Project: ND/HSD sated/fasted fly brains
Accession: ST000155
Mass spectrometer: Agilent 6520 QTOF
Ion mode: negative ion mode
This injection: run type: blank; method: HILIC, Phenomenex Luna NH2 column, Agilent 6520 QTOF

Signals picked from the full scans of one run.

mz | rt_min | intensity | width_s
997.011 | 27.70 | 5.4e2 | 37
598.815 | 27.70 | 5.4e2 | 19
276.931 | 27.72 | 8.5e2 | 23
168.962 | 27.72 | 8.3e2 | 15
431.837 | 27.72 | 8.2e2 | 23
289.909 | 27.72 | 7.6e2 | 38
266.152 | 27.72 | 5.6e2 | 5
319.883 | 27.72 | 5.5e2 | 11
374.854 | 27.73 | 1.0e3 | 29
337.066 | 27.73 | 8.0e2 | 9
544.849 | 27.73 | 7.7e2 | 27
434.973 | 27.73 | 7.0e2 | 25
381.909 | 27.73 | 6.8e2 | 14
593.779 | 27.73 | 6.5e2 | 47
275.882 | 27.73 | 6.2e2 | 11
726.787 | 27.73 | 6.1e2 | 40
252.922 | 27.73 | 5.4e2 | 12
430.973 | 27.73 | 5.2e2 | 27
561.814 | 27.73 | 5.2e2 | 15
209.934 | 27.75 | 1.0e3 | 20
233.042 | 27.75 | 1.0e3 | 10
272.884 | 27.75 | 8.2e2 | 15
631.790 | 27.75 | 5.8e2 | 37
733.763 | 27.75 | 5.3e2 | 20
655.796 | 27.77 | 9.2e2 | 7
254.908 | 27.77 | 9.1e2 | 8
285.094 | 27.77 | 8.5e2 | 7
637.784 | 27.77 | 7.7e2 | 140
484.878 | 27.77 | 5.2e2 | 11
177.040 | 27.78 | 8.1e2 | 18
379.907 | 27.78 | 7.9e2 | 27
356.845 | 27.78 | 6.3e2 | 7
141.017 | 27.78 | 6.2e2 | 29
981.296 | 27.78 | 5.8e2 | 13
290.907 | 27.78 | 5.6e2 | 5
314.905 | 27.80 | 1.2e3 | 11
254.905 | 27.80 | 1.0e3 | 32
358.878 | 27.80 | 9.7e2 | 9
491.806 | 27.80 | 6.9e2 | 10
313.904 | 27.82 | 7.6e2 | 18
